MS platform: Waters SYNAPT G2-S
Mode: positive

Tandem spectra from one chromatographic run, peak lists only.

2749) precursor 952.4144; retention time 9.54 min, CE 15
strong (>30%): 873.291 932.955 895.970 934.397 565.681 790.509 937.120 925.271 945.227 911.779 940.560 105.853 946.612 921.910 120.080 934.904 921.357 950.280 907.027 937.507 797.220 889.478

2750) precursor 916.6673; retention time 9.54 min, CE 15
strong (>30%): 901.185 828.775 782.879 830.930 901.631 846.148 796.065 854.234 812.593 845.344 894.244 766.016 896.742 914.246 837.540 846.272 732.945 614.654 342.675 866.299 865.930 873.742

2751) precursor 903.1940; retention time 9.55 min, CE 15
strong (>30%): 881.000 877.215 770.968 823.077 899.601 898.784 851.842 888.234 713.523 899.781 875.627 768.539 876.276 882.583 120.080 884.031
medium (5-30%): 865.951 686.703 760.451 130.065 343.274 885.968

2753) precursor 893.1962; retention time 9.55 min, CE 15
strong (>30%): 891.648 85.885 680.383 809.472 864.798 869.451 865.447 831.192 864.059 775.574 891.035 886.274 878.142 779.394 129.101 859.666 890.419
medium (5-30%): 885.974 784.987 808.674 852.074 844.327

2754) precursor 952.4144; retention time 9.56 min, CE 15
strong (>30%): 936.196 950.224 918.821 882.032 949.892 903.831 814.962 735.747 947.342 950.904 129.101 917.200 925.502 688.369 899.234 834.114 903.121 812.606 952.427 796.733 825.491
medium (5-30%): 84.044

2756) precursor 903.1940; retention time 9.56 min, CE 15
strong (>30%): 873.852 814.181 891.021 890.581 865.841 746.738 672.588 801.107 891.086 816.553 776.017 894.250 788.997 757.850 703.275 129.102 711.189 884.409 900.254 849.575 869.413 821.784

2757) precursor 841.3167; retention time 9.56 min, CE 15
strong (>30%): 129.103 839.326 837.952 831.212 746.142 731.954 826.270 780.125 814.157 84.081 829.355 830.552 789.507 771.209 757.198 724.380 783.010 834.426 837.329 793.421 782.624 821.491

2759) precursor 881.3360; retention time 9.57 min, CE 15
strong (>30%): 758.636 876.582 879.140 775.118 802.815 845.716 867.989 868.682 807.382 64.053 849.605 498.043 841.307 843.554 111.964 799.325 113.985 228.820 299.271 770.212 857.089 840.034

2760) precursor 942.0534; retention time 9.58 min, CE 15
strong (>30%): 906.534 938.823 933.451 741.379 910.170 868.454 828.330 299.276 936.381 911.550 917.543 129.103 907.266 910.321 799.054
medium (5-30%): 721.365 866.342 937.934 834.197 937.354 684.155 665.616

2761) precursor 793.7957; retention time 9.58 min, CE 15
strong (>30%): 129.102 743.774 788.273 775.917 282.085 84.081 770.388 784.397 100.030 781.763 120.080 729.520 789.394 665.717 761.046 684.390 86.095 761.520 235.103 714.153 758.203 774.514

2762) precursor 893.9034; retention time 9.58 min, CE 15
strong (>30%): 873.370 822.096 865.744 877.389 717.424 867.719 855.337 735.135 699.062 763.308 874.582 883.368 826.444 825.005 775.560 783.023 730.582 785.502 852.087 820.217 876.522 799.795

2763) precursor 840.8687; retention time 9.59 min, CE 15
strong (>30%): 803.553 831.686 802.728 84.081 817.639 574.872 812.016 831.847 836.073 837.107 86.095 810.431 637.934 129.103 751.937 789.187 683.628 757.282 260.111 726.463 813.173 838.533

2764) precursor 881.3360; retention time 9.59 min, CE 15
strong (>30%): 858.095 741.815 867.750 617.106 86.096 848.276 828.230 136.077 876.296 851.685 796.998 787.781 835.030 840.767 630.068 854.237
medium (5-30%): 830.545 758.984 672.299 803.177 681.045 817.410

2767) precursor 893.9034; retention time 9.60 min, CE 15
strong (>30%): 869.001 801.394 893.904 832.875 889.607 880.857 849.201 858.955 802.561 889.092 875.461 891.461 887.733 867.058 876.807 774.195 827.909 729.375 849.611 627.477
medium (5-30%): 867.171 680.677

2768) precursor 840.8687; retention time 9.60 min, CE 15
strong (>30%): 834.353 672.872 86.096 735.239 806.851 120.081 832.717 839.254 764.187 809.865 826.966 775.416 787.757 761.655 832.667 129.101 811.163 777.956 646.538
medium (5-30%): 740.176 838.894 700.061

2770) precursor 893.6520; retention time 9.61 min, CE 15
strong (>30%): 871.294 883.341 810.049 883.219 51.983 870.586 873.387 544.873 837.026 841.130 154.824 754.811 841.377 332.769 886.583 828.292 71.986 852.221 879.087 837.973 807.174 890.477

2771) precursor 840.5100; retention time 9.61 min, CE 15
strong (>30%): 797.194 829.796 129.102 835.943 831.436 648.792 789.071 822.675 86.096 120.081 789.703 699.718 765.176 832.246 745.844 761.848 826.572 706.750 828.304 774.339 736.721 520.301

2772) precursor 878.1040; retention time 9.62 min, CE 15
strong (>30%): 874.015 729.622 80.993 640.053 595.798 774.109 876.291 876.274 769.044 871.753 859.234 565.331 861.073 869.767 768.468 813.078 876.553 817.539 758.004 854.078
medium (5-30%): 627.569 723.910

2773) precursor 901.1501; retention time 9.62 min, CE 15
strong (>30%): 802.400 899.371 678.565 478.912 870.758 698.769 899.198 827.022 883.656 839.444 823.027 825.946 791.429 761.836 129.102 802.430 898.023 895.440 890.659 881.013 728.799 726.367

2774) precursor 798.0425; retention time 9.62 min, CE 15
strong (>30%): 792.410 744.547 646.206 774.824 754.292 792.019 129.105 120.080 704.153 506.256 784.533 701.354 699.117 776.858 363.720 443.796 136.075 757.665 765.785 565.801 783.177 787.690

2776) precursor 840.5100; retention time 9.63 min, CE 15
strong (>30%): 837.465 187.895 777.661 831.585 810.424 747.781 823.782 782.742 215.139 786.558 86.095 818.971 70.065 836.736 718.241 784.426 777.433 826.444 741.260 769.836 824.488 724.123

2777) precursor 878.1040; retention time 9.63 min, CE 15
strong (>30%): 875.633 738.868 865.988 754.182 863.005 864.480 800.488 836.888 733.367 850.996 808.387 808.069 766.093 818.234 694.212 876.050 796.124 745.044 774.740 129.102 721.537 785.297

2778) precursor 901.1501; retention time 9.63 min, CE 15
strong (>30%): 848.683 830.094 751.557 857.694 879.740 887.160 800.432 868.143 897.994 854.321 867.229 896.487 859.231
medium (5-30%): 814.618 871.540 859.702 120.079 642.340 861.831 838.924 852.434 862.145

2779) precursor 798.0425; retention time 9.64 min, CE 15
strong (>30%): 129.103 666.701 795.775 86.097 685.208 699.337 120.080 788.353 159.091 742.011 723.897 642.590 792.027 787.031 765.411 353.184 723.358 718.019 110.071 552.480 207.126 792.373

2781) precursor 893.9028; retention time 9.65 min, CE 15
strong (>30%): 874.181 876.361 854.399 795.542 851.433 888.503 847.135 863.865 838.206 799.857 885.162 71.096 880.098 806.377 86.968 888.560 854.711 890.440 884.344 818.522 58.957 839.932

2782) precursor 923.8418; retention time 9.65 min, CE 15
strong (>30%): 882.677 881.910 713.178 909.559 787.597 802.010 838.319 869.506 899.309 844.520 919.650 905.021 919.564 86.095 911.681 810.581 887.765 847.741 918.424 874.415 804.868 136.076

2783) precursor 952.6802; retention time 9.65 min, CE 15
strong (>30%): 939.794 936.673 818.141 864.572 947.756 717.928 879.328 938.751 921.651 934.497 920.716 781.891 929.756 943.821 852.275 735.764 849.487 940.854 824.495 120.079 925.950 942.040

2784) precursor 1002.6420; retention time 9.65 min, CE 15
strong (>30%): 1001.117 953.448 936.850 915.453 994.950 977.739 796.739 932.970 957.940 978.525 757.384 930.677 1000.740 782.374 136.075 873.951 768.444 866.702 870.702 832.830 943.061 985.589

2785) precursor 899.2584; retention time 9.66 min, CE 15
strong (>30%): 798.319 882.193 850.141 886.712 863.583 721.867 841.579 885.293 784.590 716.369 890.651 825.683 837.027 842.866 873.044
medium (5-30%): 129.102 798.041 835.801 879.597 873.068 897.616 845.666

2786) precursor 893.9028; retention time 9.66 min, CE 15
strong (>30%): 884.628 129.102 669.884 889.863 892.087 891.083 797.468 885.842 796.116 824.495 879.955 891.891 877.696 852.527 683.863 755.292 865.888 873.690 875.416 169.924 70.065 860.303

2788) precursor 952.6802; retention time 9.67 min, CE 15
strong (>30%): 943.941 931.993 681.873 894.167 937.225 948.036 852.676 129.103 940.462 936.890 875.933 875.904 941.829 932.779 922.525 931.286 940.039 950.131 782.849 246.298 936.194 704.519

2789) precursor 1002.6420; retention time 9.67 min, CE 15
strong (>30%): 817.630 979.004 998.734 872.518 917.605 964.157 929.412 904.751 991.112 906.072 805.753 790.561 860.526 986.233 914.101 728.638 821.437 666.295 893.323 840.572 909.940 935.506

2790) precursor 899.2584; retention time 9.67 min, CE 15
strong (>30%): 775.329 881.012 893.590 814.433 791.170 876.466 783.212 625.911 776.614 872.018 837.241 843.340 874.887 136.075 721.399 120.082 422.239 847.448 850.561 655.498 70.067 853.759

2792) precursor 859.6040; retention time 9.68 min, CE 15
strong (>30%): 808.766 769.327 810.354 758.782 134.076 100.852 770.139 841.283 854.778 89.023 761.089 814.123 725.846 827.934 834.190 747.288 842.442 798.601 831.977 834.064 140.864 784.454

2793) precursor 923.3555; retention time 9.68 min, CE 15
strong (>30%): 780.902 874.015 665.989 875.957 919.876 886.205 708.037 872.141 920.824 788.905 803.604 915.089 913.053 875.164 820.421 887.577 923.345 919.016 776.318 838.569 848.320 830.647

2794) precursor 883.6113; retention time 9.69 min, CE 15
strong (>30%): 880.161 882.010 865.274 830.432 835.759 869.528 864.522 857.922 827.389 876.280 136.074 862.493 120.080 871.811 856.011 859.324 877.794 830.924
medium (5-30%): 837.085 735.410 634.921 763.913

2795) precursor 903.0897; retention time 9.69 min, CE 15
strong (>30%): 879.648 858.984 788.549 834.230 882.180 791.411 882.387 871.232 893.902 886.516 861.679 879.032 855.689 819.476 834.308 828.813
medium (5-30%): 831.165 856.096 824.553 855.740 836.109 705.563

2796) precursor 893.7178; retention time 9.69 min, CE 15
strong (>30%): 867.185 890.710 731.167 890.424 888.088 120.081 734.303 880.837 893.707 859.349 871.053 877.059 855.727 837.577 876.983 704.144 848.785 828.691 233.154 807.496 773.006 731.498

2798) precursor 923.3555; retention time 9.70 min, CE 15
strong (>30%): 834.753 912.710 715.908 920.379 921.137 920.025 807.441 907.139 753.616 824.981 701.940 846.216 828.673 793.713 886.080 886.346 707.934 804.003 791.436 677.045 749.249 86.097

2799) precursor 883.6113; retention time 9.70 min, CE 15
strong (>30%): 571.641 878.784 837.934 851.459 742.398 739.198 814.796 845.452 760.208 847.958 755.614 793.766 129.102 662.627 818.255 715.353 855.932 780.322 881.801 861.050 852.291 774.548

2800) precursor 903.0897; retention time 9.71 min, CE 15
strong (>30%): 831.611 794.464 820.744 874.706 522.028 893.780 600.122 758.381 897.904 831.501 743.379 847.820 901.460 857.039 867.859 818.316 823.220 866.090 751.409 820.285 890.039 831.247

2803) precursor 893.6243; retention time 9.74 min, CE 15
strong (>30%): 889.122 876.289 891.920 884.517 706.071 863.050 878.009 870.601 775.711 866.532 129.102 800.865 868.024 630.084 755.581 120.081 745.256 861.683 679.151 889.488 800.241 554.064

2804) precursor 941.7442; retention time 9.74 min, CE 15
strong (>30%): 86.096 760.298 851.085 789.727 912.113 884.761 869.243 735.934 926.979 696.151 934.155 896.883 783.659 841.599 722.928 733.486 120.080 837.576 720.938 932.484 886.950 923.691

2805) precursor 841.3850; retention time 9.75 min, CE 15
strong (>30%): 86.096 776.162 837.845 831.164 790.704 814.281 84.081 136.074 120.081 832.562 817.523 621.697 713.069 694.934 130.049 672.322 828.193 838.805 700.741 789.379 702.831 242.148

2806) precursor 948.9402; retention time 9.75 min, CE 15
strong (>30%): 877.448 773.231 868.441 911.462 865.324 878.270 944.479
medium (5-30%): 805.444 86.098 136.075 868.000 217.137 866.675 868.642 801.900 129.100 674.392 771.409 837.811 799.593 916.669 895.351

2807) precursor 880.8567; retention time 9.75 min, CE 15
strong (>30%): 780.608 717.592 831.529 868.335 674.811 786.923 752.374 750.123 864.940 771.017 843.042 718.792 789.322 861.549 775.182
medium (5-30%): 723.781 857.921 784.691 120.080 688.982 868.124 844.560

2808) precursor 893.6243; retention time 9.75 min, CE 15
strong (>30%): 873.239 797.769 889.029 804.552 890.278 756.867 888.234 822.268 817.568 762.747 129.103 869.455 885.045 811.763 740.376 878.881 786.261 870.174 794.443 887.955 832.448 745.107

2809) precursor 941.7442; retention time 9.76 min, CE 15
strong (>30%): 798.943 850.804 896.912 837.140 762.909 887.138 786.451 856.152 822.384 816.629 710.839 911.647 599.832 905.124 487.774 800.958 827.022 919.825 768.279 806.061 924.290 845.688

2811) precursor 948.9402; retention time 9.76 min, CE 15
strong (>30%): 910.654 796.646 915.889 582.318 837.410 853.625 945.819 854.021 529.690 853.924 629.600 667.403 921.248 784.656 916.817 784.611 850.483 120.081 928.946 86.097 129.105 885.467

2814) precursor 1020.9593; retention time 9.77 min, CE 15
strong (>30%): 92.969 946.196 936.985 988.739 983.392 930.967 964.381 954.255 904.217 962.843 958.547 927.013 996.852 948.459 978.748 829.406 992.024 889.022 985.321 843.394 995.044 899.443

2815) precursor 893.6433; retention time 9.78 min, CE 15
strong (>30%): 800.056 828.628 884.233 886.432 803.985 889.707 776.279 857.852 811.864 854.481 872.276 84.081 483.661 837.008 834.417 120.081 891.794 849.725 880.945 873.285 882.904 889.101

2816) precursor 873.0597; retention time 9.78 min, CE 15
strong (>30%): 739.661 830.508 763.551 779.318 870.540 839.370 129.103 823.430 799.274 812.304 629.824 799.832 858.786 800.410 803.434 744.434 793.083 754.704 811.595 810.841 862.458 120.081

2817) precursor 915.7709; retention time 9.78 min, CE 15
strong (>30%): 760.034 804.574 902.839 912.796 850.886 880.636 886.852 790.314 886.620 784.478 894.823 718.515 869.469 908.317 833.130 84.081 815.728 899.992 841.575 826.287 727.240 846.742

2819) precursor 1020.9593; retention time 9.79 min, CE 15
strong (>30%): 913.371 984.216 915.650 976.036 1008.732 1011.103 778.154 824.502 969.321 1010.464 856.904 855.880 989.036 136.075 701.088 1019.118 856.034 993.004 1009.103 1012.760 991.858 784.709

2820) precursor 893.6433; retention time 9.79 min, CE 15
strong (>30%): 693.356 890.183 857.862 875.722 864.991 874.558 841.467 879.507 851.283 618.494 717.419 890.710 882.208 867.105 822.632 761.110 811.638 773.233 885.745 877.299 852.878 871.079

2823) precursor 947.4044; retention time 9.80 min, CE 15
strong (>30%): 846.430 804.884 803.316 920.472 788.101 781.974 931.973 711.229
medium (5-30%): 861.715 804.816 944.047 797.291 779.830 887.480 843.432 860.792 904.940 923.015 943.701 777.409 817.063 903.260

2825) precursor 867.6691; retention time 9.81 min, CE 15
strong (>30%): 849.858 860.778 845.471 760.414 754.957 860.383 786.690 804.047 786.610 321.959 862.364 796.301 838.674 863.040 862.776 51.927 817.114 815.912 852.233 800.236 774.726 820.181

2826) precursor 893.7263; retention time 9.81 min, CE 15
strong (>30%): 879.702 882.972 891.854 825.866 847.256 886.606 667.733 884.963 891.899 871.275 872.386 892.046 887.546 853.744 811.439 735.475 891.715 110.072 761.377 811.732 796.165 781.097

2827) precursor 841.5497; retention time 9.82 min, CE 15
strong (>30%): 836.862 752.007 755.434 832.069 780.468 687.612 129.100 837.122 120.081 698.683 806.373 652.358 833.717 822.691 574.864 222.122 765.108 818.554 136.074 740.812 839.470 649.020

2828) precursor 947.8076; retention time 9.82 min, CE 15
strong (>30%): 920.392 940.352 931.317 892.094 939.333 910.840 882.431 720.005 923.239 713.146 840.188 718.163 835.975 923.465 767.816 929.448 930.005 86.096 931.654
medium (5-30%): 936.194 625.997 788.811

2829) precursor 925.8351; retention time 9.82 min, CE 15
strong (>30%): 762.921 860.247 890.705 710.572 737.582 120.081 823.540 901.611 896.618 870.564 907.467 923.576 849.924 896.847 780.701 855.235 919.973 922.983 554.265 864.354 619.822 825.790

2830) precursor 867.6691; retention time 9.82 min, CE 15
strong (>30%): 858.139 848.072 689.846 806.089 857.577 824.704 655.875 801.230 854.609 778.497 718.391 681.858 843.292 835.933 808.429 851.455 550.920 817.616 821.542 729.378 774.116 831.031

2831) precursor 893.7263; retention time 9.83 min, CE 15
strong (>30%): 852.122 880.421 884.396 884.623 856.919 156.912 755.292 877.991 120.081 887.003 878.076 863.665 877.127 849.847 881.775 870.147
medium (5-30%): 816.771 86.097 879.321 889.765 823.650 828.705
